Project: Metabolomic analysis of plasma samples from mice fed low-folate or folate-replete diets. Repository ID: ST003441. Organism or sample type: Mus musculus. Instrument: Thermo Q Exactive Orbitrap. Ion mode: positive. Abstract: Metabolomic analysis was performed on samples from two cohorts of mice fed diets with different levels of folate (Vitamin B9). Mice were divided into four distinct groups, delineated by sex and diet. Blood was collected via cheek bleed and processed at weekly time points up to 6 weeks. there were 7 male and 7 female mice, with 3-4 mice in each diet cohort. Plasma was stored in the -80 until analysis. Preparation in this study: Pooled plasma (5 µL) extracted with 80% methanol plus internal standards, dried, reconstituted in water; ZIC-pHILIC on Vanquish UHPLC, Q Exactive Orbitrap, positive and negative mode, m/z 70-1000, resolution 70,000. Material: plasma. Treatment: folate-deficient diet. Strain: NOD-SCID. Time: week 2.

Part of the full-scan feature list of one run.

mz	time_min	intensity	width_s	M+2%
354.780	18.49	1.3e5	13	-
200.921	18.49	1.1e5	19	-
314.787	18.49	1.0e5	14	-
175.090	18.49	9.8e4	110	-
340.804	18.49	9.1e4	17	-
290.269	18.51	1.4e5	118	-
446.768	18.51	9.6e4	17	-
198.923	18.53	6.0e5	25	-
332.162	18.53	9.9e4	42	-
526.716	18.55	1.3e5	18	-
80.049	18.55	9.2e4	108	-
212.105	18.57	1.7e5	23	-
510.742	18.57	1.7e5	25	-
430.794	18.57	8.7e4	22	-
135.096	18.63	3.4e5	44	-
186.124	18.63	1.3e5	123	-
212.084	18.67	1.8e5	13	-
115.112	18.69	9.8e5	95	-
329.005	18.71	2.6e5	342	-
324.908	18.71	8.7e4	33	-
421.173	18.73	4.1e5	47	-
131.090	18.73	8.9e4	101	-
212.106	18.75	2.1e5	19	-
103.956	18.75	1.1e5	114	-
118.086	18.79	1.2e6	21	-
422.177	18.81	1.1e5	41	-
250.892	18.83	4.4e5	30	-
173.137	18.83	9.7e4	84	-
192.965	18.87	8.7e4	13	-
434.334	18.93	9.4e4	87	-
212.016	18.95	9.5e4	19	-
135.096	18.97	3.0e5	31	-
135.144	18.97	1.5e5	17	-
208.191	18.99	1.9e5	184	-
209.069	18.99	1.3e5	51	-
212.179	19.03	1.1e5	17	-
461.139	19.03	9.4e4	34	-
205.086	19.05	1.3e5	95	-
803.347	19.07	8.6e4	12	-
181.939	19.15	9.7e4	49	-
